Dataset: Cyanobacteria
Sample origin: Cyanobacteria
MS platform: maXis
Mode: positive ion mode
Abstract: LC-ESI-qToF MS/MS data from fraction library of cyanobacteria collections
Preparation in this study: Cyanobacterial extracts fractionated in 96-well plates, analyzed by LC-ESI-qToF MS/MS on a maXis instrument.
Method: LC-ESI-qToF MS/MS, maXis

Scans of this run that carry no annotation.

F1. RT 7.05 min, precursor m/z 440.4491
(107.1437;91)
(113.0592;69)
(120.9939;83)
(135.1113;93)
(137.0615;83)
(149.1606;71)
(152.0636;100)
(153.0788;90)
(161.1087;69)
(202.1043;67)
(221.0847;84)
(222.9767;67)
(233.9861;67)
(239.0330;71)
(255.2087;72)
(269.1609;79)
(284.3228;74)
(298.1792;72)
(305.3006;88)
(324.3214;76)
(324.9052;81)
(370.8489;83)
(379.9799;90)
(389.3634;69)
(410.2816;69)
(415.3360;72)
(417.0738;67)
(438.3148;72)

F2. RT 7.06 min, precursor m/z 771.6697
(186.2121;9)
(195.0026;9)
(229.1556;9)
(245.1237;10)
(317.1992;10)
(327.2339;9)
(330.1818;11)
(342.4113;11)
(356.2892;10)
(376.3138;10)
(377.2282;100)
(377.8918;9)
(378.2288;55)
(379.2307;16)
(417.1551;9)
(417.2956;46)
(418.2166;9)
(418.2993;14)
(420.2949;10)
(421.2257;9)
(446.2115;9)
(449.2815;11)
(452.2223;9)
(531.7661;10)
(573.1287;9)
(639.8829;9)
(710.8654;10)
(768.4167;9)

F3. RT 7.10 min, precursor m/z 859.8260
(174.0917;7)
(247.0873;7)
(267.9246;9)
(279.1415;10)
(314.1757;9)
(315.1606;8)
(341.2005;7)
(343.2143;7)
(345.1897;7)
(398.1140;7)
(399.2108;8)
(419.0347;7)
(439.3060;7)
(441.3307;100)
(442.2959;9)
(442.3340;38)
(445.2867;9)
(471.2210;9)
(492.9811;8)
(524.3979;8)
(550.8231;7)
(603.2343;7)
(630.8577;7)
(647.4410;7)
(697.2512;8)
(701.8887;7)
(724.9100;11)
(789.9145;7)

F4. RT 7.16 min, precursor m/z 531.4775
(121.0598;52)
(123.0894;51)
(173.0722;68)
(200.1235;55)
(209.0989;55)
(219.0746;51)
(220.0891;54)
(267.0596;55)
(287.0481;52)
(287.1088;54)
(308.1280;58)
(318.1506;63)
(327.1987;65)
(335.1592;55)
(350.2713;54)
(375.2896;76)
(390.1344;54)
(415.2883;65)
(421.0020;52)
(422.0112;100)
(431.1363;57)
(447.8199;52)
(454.7917;51)
(508.2601;76)
(516.7981;56)
(524.9511;57)
(525.8087;56)
(529.3498;56)

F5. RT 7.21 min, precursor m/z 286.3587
(111.0789;22)
(131.0798;18)
(157.0965;20)
(161.1342;23)
(170.1028;17)
(186.1173;19)
(191.1411;17)
(196.1844;21)
(215.9982;19)
(217.1932;25)
(220.9370;54)
(227.0579;19)
(230.0818;22)
(231.1880;26)
(240.0776;19)
(241.2014;17)
(244.9340;22)
(268.3002;21)
(270.2235;20)
(282.3199;17)
(284.2527;23)
(284.2986;24)
(284.3255;100)

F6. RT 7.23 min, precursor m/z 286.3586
(52.9660;39)
(54.9512;40)
(107.0865;37)
(131.0841;30)
(134.1022;29)
(155.1129;44)
(156.0737;33)
(158.1091;29)
(161.1364;31)
(187.1528;40)
(189.1046;44)
(199.1555;29)
(200.1454;33)
(205.0317;30)
(207.1201;38)
(215.1736;29)
(216.8380;32)
(217.0783;30)
(222.1540;40)
(231.1718;36)
(232.1356;32)
(244.9272;33)
(245.1858;29)
(257.1037;40)
(268.2980;51)
(269.2227;60)
(277.1898;33)
(284.3272;100)

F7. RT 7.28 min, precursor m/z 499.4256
(113.0953;21)
(123.0782;22)
(149.0878;18)
(151.0064;19)
(187.1069;20)
(199.0099;20)
(226.9484;29)
(228.9511;21)
(281.0839;18)
(316.1690;21)
(330.7430;18)
(337.2205;19)
(350.9044;22)
(354.8973;17)
(355.2328;18)
(370.2211;18)
(383.2500;27)
(392.3304;17)
(397.9282;19)
(421.2751;17)
(423.0989;18)
(439.2775;100)
(440.2807;67)
(441.2761;26)
(446.1615;20)
(459.3431;43)
(461.2908;19)
(497.3101;17)

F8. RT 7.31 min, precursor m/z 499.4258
(146.0346;44)
(173.0958;46)
(187.2160;30)
(193.0805;29)
(207.1121;41)
(226.9529;62)
(249.1037;30)
(257.0502;32)
(278.7933;36)
(307.8591;35)
(317.2354;30)
(321.0538;36)
(355.2617;30)
(357.1282;54)
(357.8545;30)
(358.9018;34)
(369.2380;34)
(375.2009;30)
(384.2632;29)
(397.2461;31)
(415.1855;31)
(438.2711;50)
(439.2770;100)
(440.2892;56)
(441.2969;30)
(459.3431;44)
(479.3576;36)
(482.3319;31)

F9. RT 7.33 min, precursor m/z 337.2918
(140.9167;8)
(153.0038;9)
(165.0892;8)
(166.8661;8)
(170.1574;8)
(184.1731;8)
(194.1386;10)
(203.1784;9)
(205.1633;8)
(214.9058;8)
(219.0981;10)
(224.1972;8)
(226.2251;9)
(234.1266;8)
(234.9678;8)
(235.0380;10)
(235.1288;100)
(235.1753;9)
(235.2791;10)
(236.1330;27)
(240.2258;8)
(270.9406;9)
(278.1888;8)
(279.1922;8)
(294.1623;8)
(295.1188;9)
(301.2973;11)
(319.2969;25)

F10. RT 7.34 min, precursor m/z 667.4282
(199.0269;26)
(237.0040;27)
(269.9783;28)
(338.2083;25)
(338.2596;24)
(352.2780;26)
(360.2453;34)
(371.2254;26)
(491.2187;31)
(492.2272;28)
(537.2463;28)
(564.2828;38)
(565.2762;53)
(578.2586;64)
(578.9764;24)
(593.2697;100)
(594.3018;44)
(609.2535;26)
(620.6836;24)
(621.2984;55)
(623.2922;26)
(638.2833;27)
(649.3142;31)
(650.3052;25)
(652.2816;80)
(653.2907;39)
(664.4717;26)
(665.4922;27)

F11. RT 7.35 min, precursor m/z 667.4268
(157.1049;34)
(180.1518;35)
(247.0595;38)
(333.0887;45)
(337.2276;54)
(349.9802;36)
(392.3014;35)
(393.1072;36)
(437.2231;38)
(463.2142;51)
(464.2196;85)
(465.2166;42)
(505.2292;40)
(509.0851;43)
(531.2112;35)
(537.2314;42)
(549.2462;100)
(567.2646;47)
(567.7862;40)
(575.2582;43)
(577.2626;60)
(578.2477;67)
(579.2964;47)
(593.2710;88)
(607.2499;40)
(637.7203;49)
(649.3184;58)
(652.2889;43)

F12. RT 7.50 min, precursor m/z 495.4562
(193.1939;10)
(195.0712;10)
(205.0665;9)
(215.0984;9)
(229.2147;47)
(247.2257;14)
(248.1905;20)
(257.1940;19)
(266.1987;17)
(266.7032;11)
(267.1613;64)
(268.1676;17)
(285.1731;100)
(286.1761;18)
(289.1729;12)
(303.1837;74)
(304.1859;15)
(362.2910;19)
(362.4169;9)
(362.7942;25)
(366.2764;10)
(371.2964;41)
(371.7990;35)
(371.8661;9)
(380.3002;45)
(380.8031;26)
(405.6838;10)
(449.1306;14)

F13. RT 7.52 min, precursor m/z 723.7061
(186.0522;10)
(223.1286;11)
(256.1383;11)
(267.1596;44)
(269.1693;13)
(274.1570;10)
(285.1731;100)
(303.1842;45)
(304.1848;16)
(323.1610;11)
(347.2161;11)
(357.2094;10)
(397.2379;11)
(399.2062;11)
(401.2224;17)
(474.2306;12)
(495.3717;82)
(496.3747;44)
(497.3686;11)
(498.3968;10)
(513.3803;33)
(514.3815;21)
(529.2869;11)
(531.3904;17)
(554.3237;11)
(622.7526;10)
(721.4507;15)
(721.5065;21)

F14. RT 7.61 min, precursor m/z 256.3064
(102.0918;46)
(124.9310;49)
(133.1042;41)
(139.1128;46)
(149.1268;41)
(152.1409;55)
(167.1412;42)
(191.1825;54)
(197.0412;51)
(201.1297;52)
(204.2407;45)
(211.8735;44)
(213.9236;42)
(215.0283;46)
(217.1522;53)
(229.2073;100)
(233.2139;46)
(236.9243;42)
(237.2460;46)

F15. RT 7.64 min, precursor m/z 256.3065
(118.8758;60)
(130.0273;60)
(141.0658;46)
(148.1250;55)
(150.8234;42)
(152.9672;58)
(154.1238;52)
(170.0125;61)
(180.0589;50)
(185.9848;45)
(189.0343;49)
(189.7710;43)
(195.1437;43)
(213.9270;100)
(214.9178;54)
(221.0944;55)
(231.0534;44)
(241.0443;45)
(252.8782;62)

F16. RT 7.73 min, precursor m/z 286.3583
(103.0918;32)
(107.0863;28)
(140.9570;26)
(147.1142;29)
(154.0841;34)
(161.1295;29)
(164.0936;26)
(170.0823;30)
(187.0338;30)
(191.1772;28)
(201.0735;34)
(208.0987;32)
(220.9339;31)
(222.8971;34)
(229.2148;30)
(236.0829;35)
(239.1323;34)
(242.1019;31)
(257.1864;37)
(266.7607;28)
(267.1654;100)
(268.1618;28)
(268.2918;49)
(269.0997;34)
(282.2034;28)
(284.2565;28)
(284.2968;43)
(284.3203;26)

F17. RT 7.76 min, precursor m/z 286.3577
(92.9229;51)
(109.1003;62)
(111.1128;44)
(137.0411;44)
(144.1052;52)
(152.0750;51)
(159.1099;40)
(161.1346;46)
(176.9771;61)
(192.8237;59)
(209.1308;62)
(218.9335;47)
(220.9310;99)
(225.1134;46)
(229.2150;100)
(230.2182;41)
(230.9284;44)
(234.1362;57)
(241.1401;44)
(252.2171;57)
(255.1906;57)
(262.0749;64)
(267.1608;79)
(276.2045;51)
(283.7335;51)
(284.2897;28)
(284.3258;46)

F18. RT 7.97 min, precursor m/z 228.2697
(105.9323;87)
(111.1151;68)
(113.9397;91)
(126.9101;92)
(132.9004;81)
(145.9266;89)
(149.1249;68)
(152.9379;77)
(159.1176;72)
(163.9466;94)
(164.9466;68)
(166.9541;68)
(171.1381;89)
(175.1105;85)
(188.0235;81)
(194.1250;77)
(195.1385;72)
(199.0753;74)
(202.9891;100)
(210.2205;83)
(211.2345;72)

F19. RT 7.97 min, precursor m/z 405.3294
(133.9786;64)
(149.0291;48)
(162.9640;43)
(173.0989;55)
(212.8516;44)
(250.9612;52)
(253.1888;54)
(281.1685;79)
(286.0349;52)
(299.1920;100)
(311.1809;53)
(317.2080;51)
(318.1942;40)
(323.0728;41)
(335.2513;46)
(344.8813;46)
(382.1187;48)

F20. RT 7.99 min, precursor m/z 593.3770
(131.0826;32)
(140.0773;29)
(211.2373;26)
(301.8899;28)
(339.0919;27)
(369.2275;31)
(449.2203;28)
(467.7996;32)
(484.2427;31)
(496.3434;34)
(501.2282;27)
(505.2015;30)
(507.2434;29)
(508.2793;30)
(521.3109;29)
(525.0117;30)
(547.2214;27)
(549.2485;60)
(550.2441;60)
(550.3171;28)
(551.2556;60)
(565.2816;48)
(575.2526;70)
(575.8742;37)
(578.2491;100)
(579.2603;75)
(590.3848;29)
(591.3892;32)

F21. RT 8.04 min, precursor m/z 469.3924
(133.0863;23)
(152.9846;28)
(154.0499;43)
(161.0035;26)
(171.1407;26)
(185.1040;32)
(196.1266;25)
(226.9538;23)
(239.2435;27)
(242.2760;26)
(317.1300;29)
(332.9159;25)
(371.1844;25)
(388.9060;35)
(397.8623;27)
(401.2278;23)
(420.7827;30)
(421.7590;25)
(430.2041;29)
(433.3263;26)
(447.5138;25)
(449.2381;24)
(454.3559;35)
(466.2342;26)
(466.5358;100)
(467.3011;65)
(467.5362;93)
(467.7902;40)

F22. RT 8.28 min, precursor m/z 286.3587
(137.1250;48)
(144.1005;54)
(148.1251;36)
(152.9426;46)
(180.1070;50)
(220.9299;67)
(222.9003;57)
(229.1686;39)
(241.1865;44)
(243.2328;90)
(244.2312;37)
(244.2530;45)
(261.2444;36)
(268.3039;41)
(284.2964;100)

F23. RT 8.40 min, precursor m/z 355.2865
(121.1039;75)
(156.9160;49)
(158.9644;48)
(203.2244;69)
(220.9326;45)
(223.8344;67)
(243.1688;70)
(259.0906;51)
(269.8744;55)
(276.2643;70)
(277.1813;56)
(288.9189;100)
(303.8919;56)
(313.2808;40)
(314.2921;49)
(321.2900;51)
(322.6506;53)
(327.2210;49)
(332.2044;60)
(338.3451;58)
(343.2088;60)
(353.0526;71)
(353.1027;34)
(353.1984;49)

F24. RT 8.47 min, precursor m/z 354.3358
(105.0797;62)
(151.1047;76)
(160.0125;61)
(161.1246;53)
(171.1536;79)
(213.1477;61)
(215.1310;74)
(220.9369;98)
(230.0734;100)
(233.0383;55)
(258.8952;97)
(261.1577;83)
(287.1667;56)
(288.9343;58)
(292.9219;55)
(308.1985;53)
(310.8877;59)
(312.9756;58)
(321.2008;61)
(331.3053;56)
(335.8671;53)
(338.1762;59)
(352.3610;64)

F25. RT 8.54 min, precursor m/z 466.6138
(107.0846;49)
(135.0035;51)
(140.1481;64)
(170.0751;60)
(194.1197;60)
(204.2559;53)
(220.1047;71)
(242.2856;100)
(260.2841;56)
(267.2168;64)
(272.0829;50)
(299.8846;49)
(311.1725;64)
(312.1212;69)
(337.8511;61)
(355.0003;61)
(375.8421;39)
(405.2166;61)
(410.8689;63)
(419.8177;43)
(425.7046;71)
(429.3711;53)
(441.2883;54)
(442.1918;54)
(443.2051;64)
(449.7822;69)
(463.3858;60)
(464.2216;69)

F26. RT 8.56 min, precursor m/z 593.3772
(184.8901;19)
(226.9595;19)
(235.0753;17)
(298.0948;17)
(310.3126;16)
(403.1794;24)
(420.2235;22)
(424.3459;19)
(428.8841;20)
(429.2056;17)
(434.2505;18)
(445.2101;18)
(460.2236;32)
(476.2285;18)
(477.2697;17)
(491.2375;25)
(492.2521;35)
(505.2231;35)
(516.2612;18)
(525.6230;17)
(533.2513;100)
(534.2573;25)
(536.2665;22)
(547.2370;24)
(549.2103;21)
(561.2708;26)
(563.2122;18)
(570.4047;20)

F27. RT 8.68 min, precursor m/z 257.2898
(102.0658;49)
(103.0716;72)
(111.0813;49)
(111.1169;84)
(116.1381;61)
(123.1138;53)
(125.0914;56)
(132.1052;53)
(135.1131;51)
(151.0043;55)
(153.1290;57)
(160.1483;51)
(161.1396;70)
(163.1367;47)
(167.1425;91)
(168.1439;57)
(173.1499;100)
(174.8969;54)
(175.1549;59)
(184.1274;67)
(187.1741;54)
(194.1191;51)
(197.9281;52)
(203.2099;71)
(219.2015;64)
(227.1063;67)
(228.1452;63)
(250.1605;56)

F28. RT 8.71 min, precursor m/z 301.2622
(97.0677;8)
(101.0569;7)
(107.0801;9)
(109.0996;9)
(109.9764;11)
(125.1292;8)
(129.0893;8)
(131.0823;8)
(139.1082;9)
(142.1621;7)
(143.1058;7)
(144.1098;8)
(153.1245;9)
(173.1508;8)
(184.8896;8)
(188.1649;7)
(195.0545;9)
(215.7849;9)
(222.1014;8)
(240.2377;35)
(241.2480;8)
(257.2467;50)
(258.2002;11)
(258.2482;100)
(259.2505;20)
(275.2555;7)
(276.2622;32)
(283.2037;8)

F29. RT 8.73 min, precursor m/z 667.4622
(186.9085;37)
(301.2189;46)
(316.6687;41)
(318.2112;36)
(331.1056;43)
(419.2686;35)
(431.1820;49)
(439.1906;34)
(447.3107;44)
(491.2362;63)
(492.2497;35)
(493.2790;36)
(494.2555;40)
(517.4592;36)
(533.3521;36)
(563.2687;38)
(580.2514;40)
(583.2708;34)
(593.3062;100)
(594.3109;78)
(595.3297;96)
(596.3386;35)
(631.1050;35)
(638.3000;42)
(639.3354;55)
(664.4567;56)
(665.2965;53)
(665.4580;35)

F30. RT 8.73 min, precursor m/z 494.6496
(95.0819;87)
(101.1310;60)
(111.1190;60)
(143.0796;81)
(154.9846;100)
(172.8106;74)
(177.1093;87)
(195.1380;84)
(207.1065;60)
(242.2834;61)
(245.1556;66)
(247.1289;69)
(295.1909;58)
(321.1432;63)
(400.2946;56)
(454.3294;65)
(460.0828;76)
(492.4439;63)
(492.7046;77)
(493.1223;56)

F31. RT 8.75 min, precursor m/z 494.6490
(134.0477;55)
(162.0988;51)
(164.0379;62)
(185.9823;64)
(215.0378;65)
(226.9458;100)
(240.2451;51)
(253.2521;60)
(266.0986;53)
(269.1297;65)
(300.2188;50)
(301.1989;55)
(301.2265;64)
(321.1690;60)
(342.1443;55)
(345.1326;73)
(378.8229;49)
(393.3024;59)
(419.3851;60)
(427.1574;50)
(431.1747;55)
(448.3816;50)
(448.7989;51)
(452.7623;81)
(460.3102;65)
(476.2747;68)
(492.3491;55)
(492.5532;65)

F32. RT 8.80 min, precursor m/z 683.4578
(156.9162;36)
(236.1080;39)
(252.1386;37)
(262.2495;29)
(265.1224;30)
(266.1669;34)
(273.1541;30)
(283.1879;30)
(294.9319;30)
(314.1072;34)
(414.3371;27)
(474.1274;30)
(475.3069;32)
(477.2440;36)
(510.2830;32)
(538.6431;29)
(547.1755;36)
(564.2719;31)
(613.2955;27)
(623.3017;27)
(637.3000;94)
(638.3102;100)
(641.4058;27)
(644.3700;33)
(654.4066;26)
(676.3056;28)
(679.3523;34)
(680.9301;32)

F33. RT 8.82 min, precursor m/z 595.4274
(205.1242;20)
(259.0332;21)
(295.1938;41)
(301.2099;43)
(313.2010;36)
(336.0244;27)
(352.1896;25)
(382.3055;25)
(421.2348;68)
(431.1749;29)
(461.2414;24)
(476.2401;34)
(485.8912;23)
(491.1874;21)
(495.2685;30)
(504.0664;26)
(507.2716;23)
(522.2988;61)
(523.3006;31)
(551.3218;24)
(567.2855;51)
(567.3311;23)
(568.3138;35)
(570.3670;22)
(574.0804;22)
(579.3347;34)
(592.8571;25)
(593.2755;100)

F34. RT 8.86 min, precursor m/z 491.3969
(135.0774;53)
(173.0807;63)
(176.9245;51)
(187.9281;50)
(226.9510;49)
(242.2816;100)
(244.8883;69)
(288.9172;51)
(368.0815;55)
(376.8810;60)
(420.8891;46)
(443.5317;47)
(449.3136;53)
(451.3365;51)
(459.3203;49)
(489.3015;63)
(489.7860;41)

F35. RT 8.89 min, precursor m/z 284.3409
(48.0512;73)
(59.0759;57)
(102.0942;83)
(103.0940;68)
(111.0752;86)
(121.1018;57)
(127.1479;60)
(134.0938;59)
(139.1109;94)
(149.8744;70)
(158.1501;63)
(163.0504;63)
(171.1459;84)
(172.0271;76)
(177.1045;83)
(187.0886;67)
(189.1303;60)
(199.0922;79)
(222.9125;68)
(233.1236;100)
(241.2456;76)
(247.2429;81)
(268.3010;57)
(279.2397;94)
(280.1883;94)
(282.2786;97)

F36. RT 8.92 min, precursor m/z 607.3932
(112.1220;28)
(236.1015;30)
(256.0943;30)
(353.1495;24)
(364.1357;25)
(389.1921;30)
(407.0606;28)
(417.4006;24)
(431.2062;27)
(434.2003;27)
(447.2177;26)
(459.2134;25)
(461.2323;27)
(473.3901;33)
(505.2206;33)
(513.1002;23)
(517.2540;24)
(522.9885;25)
(523.4164;27)
(533.2544;100)
(534.2484;28)
(535.2665;63)
(536.2735;61)
(580.1274;24)
(591.2193;25)
(604.4131;24)
(605.2576;32)
(605.4075;62)

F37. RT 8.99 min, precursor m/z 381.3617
(127.1098;32)
(130.8481;28)
(145.9414;30)
(148.8116;25)
(167.0364;25)
(203.1764;29)
(245.2373;33)
(267.2720;28)
(280.3050;28)
(295.1951;35)
(301.2049;30)
(302.2084;48)
(313.2083;100)
(314.8378;25)
(331.2135;44)
(337.8620;37)
(353.2924;30)
(356.2762;28)
(359.2010;29)
(360.1673;40)
(363.3090;32)
(365.1968;25)
(368.7500;28)
(373.3003;30)
(375.7306;34)
(378.3274;33)
(379.3346;26)
(381.3606;28)

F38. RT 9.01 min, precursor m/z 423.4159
(105.0675;55)
(124.1163;43)
(124.9892;44)
(227.9502;48)
(233.2176;49)
(267.1741;46)
(272.9695;48)
(278.8105;50)
(288.0814;46)
(288.9170;100)
(295.1952;38)
(298.3077;50)
(313.1972;38)
(314.2056;54)
(331.2128;62)
(332.2152;42)
(337.2329;58)
(347.2838;63)
(398.9823;46)
(406.3785;54)

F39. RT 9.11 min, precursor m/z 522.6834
(184.8908;100)
(203.0408;61)
(231.0959;51)
(265.1654;63)
(269.8658;51)
(270.3204;65)
(282.9008;50)
(308.7837;69)
(324.8937;44)
(340.3808;58)
(366.2065;58)
(368.3538;49)
(385.1801;63)
(385.2270;54)
(388.8408;44)
(396.9315;56)
(421.3315;48)
(446.7454;63)
(453.3443;51)
(479.0907;61)
(488.3262;55)
(496.8555;64)
(498.6093;65)
(505.4497;52)
(507.3979;48)
(519.3394;99)
(520.4065;65)
(520.5934;46)

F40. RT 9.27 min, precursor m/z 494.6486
(158.9671;20)
(175.1132;24)
(215.1283;24)
(216.0518;19)
(216.8863;27)
(220.9327;37)
(222.9720;21)
(226.9494;57)
(235.1365;22)
(249.1454;21)
(259.7993;23)
(266.1215;25)
(271.3283;21)
(288.9214;100)
(289.8986;20)
(336.8055;20)
(350.7346;29)
(356.9093;35)
(361.8878;23)
(362.9108;22)
(381.2902;41)
(383.4193;20)
(385.2328;22)
(388.2864;20)
(449.2123;20)
(485.7553;20)
(492.5418;20)
(494.6531;31)

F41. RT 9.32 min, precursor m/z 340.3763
(141.8613;52)
(165.8013;61)
(180.1018;73)
(182.1858;67)
(202.0260;60)
(205.1183;75)
(207.1871;99)
(210.1857;57)
(211.2026;100)
(232.1672;99)
(242.9207;58)
(250.9610;54)
(254.2919;72)
(257.1402;60)
(270.1001;66)
(273.9701;54)
(288.3112;76)
(294.8428;57)
(296.9036;61)
(301.2229;64)
(309.2162;66)

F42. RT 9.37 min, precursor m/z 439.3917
(173.0154;82)
(213.0117;80)
(213.8985;87)
(246.1297;67)
(288.9125;73)
(307.3788;67)
(323.2236;80)
(359.2845;80)
(363.2336;75)
(371.0930;80)
(372.1558;78)
(372.8664;85)
(373.2738;69)
(373.3546;89)
(389.7668;69)
(397.3313;73)
(406.2230;91)
(408.6937;100)
(420.8447;69)
(423.4003;76)
(424.2894;73)
(424.4208;67)
(425.4298;69)
(427.8511;80)
(433.2732;71)
(436.2937;98)
(436.3751;69)
(437.7796;67)

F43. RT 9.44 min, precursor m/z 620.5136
(114.9361;51)
(133.1001;67)
(158.9620;83)
(175.1315;74)
(177.1071;54)
(214.1602;97)
(226.9463;54)
(273.1440;59)
(278.8872;64)
(291.1468;52)
(312.2967;70)
(340.3502;54)
(364.8810;56)
(387.2320;51)
(421.2442;90)
(436.2270;65)
(454.2287;55)
(461.2585;54)
(476.3138;62)
(483.2756;62)
(485.8252;62)
(487.1685;51)
(489.3717;55)
(589.4261;64)
(617.3412;77)
(617.4274;100)
(618.4180;51)
(618.7138;51)

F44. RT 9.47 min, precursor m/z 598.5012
(167.1055;64)
(226.9517;100)
(235.1302;54)
(239.1227;46)
(241.1246;73)
(289.0650;46)
(294.9382;47)
(312.3173;53)
(319.1636;63)
(345.2615;50)
(350.8643;55)
(362.9234;53)
(382.2971;47)
(413.1826;47)
(416.2222;49)
(430.9096;46)
(459.2170;47)
(463.2090;46)
(467.7131;49)
(498.9001;46)
(499.3403;63)
(562.8526;73)
(587.4385;63)
(595.2716;56)
(595.3541;50)
(595.9321;47)
(596.2952;55)
(596.5979;62)

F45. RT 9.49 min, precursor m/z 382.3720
(129.0647;40)
(131.0848;58)
(135.1119;54)
(145.0625;49)
(159.1225;48)
(162.1291;56)
(185.1309;56)
(190.1277;46)
(196.1209;44)
(199.1425;46)
(219.2046;52)
(225.1614;60)
(231.1644;47)
(233.1901;63)
(233.2266;47)
(271.1967;47)
(287.1140;100)
(295.2255;44)
(308.3243;42)
(313.2061;63)
(318.1725;69)
(362.1902;52)
(365.3200;73)
(366.3182;74)
(368.3406;44)
(380.2144;42)
(380.3446;72)
(382.3719;78)

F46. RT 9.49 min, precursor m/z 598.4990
(158.9719;72)
(226.9467;95)
(235.1264;52)
(311.9483;51)
(320.8513;58)
(335.2181;58)
(362.9275;64)
(392.8167;48)
(479.2104;49)
(486.2942;45)
(487.1592;45)
(505.1994;42)
(518.7192;57)
(544.3943;46)
(546.3602;61)
(566.9019;46)
(577.2770;30)
(595.2930;55)
(595.3933;100)
(595.8693;42)
(595.9276;47)
(596.2723;46)
(596.6274;51)
(596.9385;60)

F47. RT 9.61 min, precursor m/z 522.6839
(137.0577;48)
(183.0466;45)
(226.9510;79)
(252.8702;55)
(270.3034;45)
(304.8923;43)
(320.8554;100)
(388.8403;43)
(388.9300;44)
(408.7617;45)
(411.3288;49)
(442.2377;42)
(455.2881;32)
(478.7975;52)
(480.2531;43)
(493.3602;43)
(496.9916;55)
(520.5775;48)

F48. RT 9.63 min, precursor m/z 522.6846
(184.8888;40)
(191.0812;44)
(201.2235;40)
(252.8784;48)
(270.3172;100)
(290.2169;52)
(309.1497;57)
(312.3247;40)
(320.8653;34)
(376.8730;61)
(385.2410;51)
(388.8392;52)
(388.8750;28)
(389.8484;42)
(520.5891;52)

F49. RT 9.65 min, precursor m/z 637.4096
(226.9515;25)
(283.2648;20)
(362.9266;52)
(430.9128;63)
(431.9230;16)
(459.2169;19)
(459.2659;15)
(473.2254;17)
(476.2125;31)
(479.2632;16)
(486.2008;21)
(496.2727;14)
(499.2166;21)
(513.2340;21)
(514.0751;15)
(549.2864;31)
(550.2828;14)
(559.2656;100)
(560.2726;73)
(561.2773;21)
(577.2761;19)
(578.2726;25)
(587.2739;20)
(588.2682;20)
(619.2912;64)
(619.3575;19)
(620.2964;50)
(621.3002;28)

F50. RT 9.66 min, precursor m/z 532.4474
(158.9570;27)
(177.1177;31)
(224.8868;35)
(245.7985;32)
(253.8764;37)
(284.3309;25)
(330.8963;28)
(331.0267;26)
(345.0882;24)
(351.1072;24)
(362.9144;24)
(385.1748;24)
(395.9394;24)
(398.8974;26)
(408.7855;28)
(418.9922;23)
(470.9128;29)
(471.7948;27)
(521.3611;31)
(521.8884;33)
(529.3503;18)
(529.8660;48)
(530.3666;83)
(530.5265;100)
(530.6267;27)

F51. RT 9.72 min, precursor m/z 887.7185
(158.9624;14)
(226.9487;40)
(250.1759;10)
(297.8465;11)
(318.3351;12)
(447.8997;13)
(485.2360;20)
(486.2404;12)
(515.2343;16)
(521.2344;15)
(522.5779;11)
(531.2411;53)
(532.2440;12)
(548.1980;10)
(549.2458;20)
(559.2350;38)
(560.2269;20)
(572.7772;10)
(591.2565;100)
(592.2687;22)
(608.2714;52)
(609.2639;41)
(610.2681;22)
(625.8109;10)
(869.5635;14)
(870.5610;10)
(883.5217;12)
(884.5672;15)
